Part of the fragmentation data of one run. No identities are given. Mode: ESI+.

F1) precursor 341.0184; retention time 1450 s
M/Z | I(rel)
81.098 | 73
96.093 | 68
97.102 | 61
123.163 | 61
137.130 | 150
169.172 | 77
171.187 | 69
179.081 | 59
185.211 | 132
209.097 | 201
211.263 | 193
215.101 | 63
242.145 | 77
251.265 | 68
253.152 | 67
255.208 | 61
263.276 | 63
264.254 | 110
265.294 | 70
266.184 | 107
267.086 | 357
268.024 | 66
281.247 | 880
282.117 | 108
283.272 | 116
284.092 | 118
285.287 | 229
296.243 | 308
297.183 | 128
298.209 | 85
305.278 | 344
312.362 | 92
323.271 | 999
324.226 | 240
325.069 | 673
326.074 | 540

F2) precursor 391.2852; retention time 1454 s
M/Z | I(rel)
113.048 | 373
148.941 | 917
167.019 | 205
261.002 | 325
279.122 | 999
373.240 | 78

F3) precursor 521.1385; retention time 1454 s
M/Z | I(rel)
281.025 | 241
282.014 | 143
283.009 | 313
475.223 | 44
502.491 | 35
503.415 | 77
505.080 | 999
505.810 | 33

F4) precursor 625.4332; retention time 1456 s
M/Z | I(rel)
219.082 | 915
253.282 | 85
263.106 | 83
339.345 | 320
341.313 | 213
363.247 | 88
365.139 | 170
369.107 | 215
370.037 | 156
393.809 | 102
402.321 | 143
407.216 | 146
431.186 | 245
437.397 | 86
439.699 | 208
440.500 | 309
466.350 | 86
467.364 | 152
484.364 | 249
495.349 | 93
537.321 | 110
540.137 | 97
544.523 | 110
549.531 | 127
551.391 | 166
562.554 | 146
565.082 | 277
566.238 | 165
567.041 | 322
567.716 | 183
569.693 | 99
579.046 | 152
579.748 | 103
580.404 | 369
607.314 | 999
608.366 | 754

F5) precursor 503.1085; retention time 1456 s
M/Z | I(rel)
147.066 | 66
149.045 | 999
167.055 | 207
221.084 | 205
239.095 | 99
281.051 | 543
299.062 | 789
326.965 | 105
341.018 | 123
344.977 | 445
359.029 | 202
415.037 | 374

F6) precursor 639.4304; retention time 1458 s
M/Z | I(rel)
100.112 | 999
101.116 | 129
301.211 | 34
582.242 | 47
583.246 | 213
639.423 | 35

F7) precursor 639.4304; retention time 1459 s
M/Z | I(rel)
283.188 | 35
301.134 | 56
311.284 | 150
372.170 | 53
373.143 | 46
374.129 | 120
437.331 | 30
454.359 | 129
516.501 | 37
522.222 | 43
523.179 | 38
524.337 | 31
527.307 | 40
540.436 | 47
545.134 | 37
551.439 | 60
554.313 | 32
558.592 | 38
576.584 | 96
579.175 | 112
581.331 | 190
582.362 | 225
583.247 | 999
593.501 | 102
594.468 | 284
595.443 | 67
603.610 | 63
604.488 | 48
621.295 | 357
622.213 | 172

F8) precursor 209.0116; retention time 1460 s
M/Z | I(rel)
109.063 | 84
113.058 | 43
132.961 | 101
135.108 | 44
139.113 | 68
149.044 | 101
151.041 | 46
153.051 | 77
163.152 | 120
167.124 | 174
168.043 | 50
173.150 | 116
181.094 | 72
191.168 | 798
192.850 | 999
193.807 | 34

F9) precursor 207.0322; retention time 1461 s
M/Z | I(rel)
125.071 | 927
164.930 | 133
166.000 | 28
189.163 | 42
192.980 | 56
196.975 | 52
207.032 | 999

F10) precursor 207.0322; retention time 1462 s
M/Z | I(rel)
111.137 | 94
116.104 | 37
125.157 | 82
132.970 | 178
135.116 | 48
147.103 | 237
148.184 | 32
149.193 | 54
151.099 | 276
161.094 | 178
165.093 | 187
165.991 | 238
176.197 | 124
179.083 | 85
188.135 | 52
189.192 | 999
189.993 | 240
193.179 | 475
194.034 | 33
204.032 | 46

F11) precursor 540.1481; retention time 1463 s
M/Z | I(rel)
184.065 | 80
211.132 | 45
235.783 | 31
281.082 | 46
282.080 | 42
283.085 | 80
284.011 | 76
285.076 | 47
393.275 | 56
435.273 | 43
437.150 | 45
449.266 | 44
454.978 | 32
459.274 | 130
464.070 | 31
476.782 | 55
477.463 | 292
480.303 | 119
482.128 | 297
494.413 | 472
495.404 | 557
500.148 | 32
504.430 | 45
505.441 | 41
507.098 | 326
520.478 | 36
521.399 | 194
522.412 | 446
523.215 | 999
531.484 | 42

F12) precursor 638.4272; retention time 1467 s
M/Z | I(rel)
100.112 | 999
101.116 | 101
184.074 | 41
296.793 | 32
393.084 | 60
525.181 | 48
526.182 | 191
581.236 | 47
582.243 | 533

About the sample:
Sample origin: Mus musculus
MS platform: LTQ Orbitrap Velos Pro
This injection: method: lipidomics LC-MS/MS positive mode, LTQ Orbitrap Velos Pro; material: lung; treatment: mock inoculation (PBS); time: 7 days
Title: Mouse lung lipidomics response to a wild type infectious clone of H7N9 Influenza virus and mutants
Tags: omics, lipidomics, H7N9
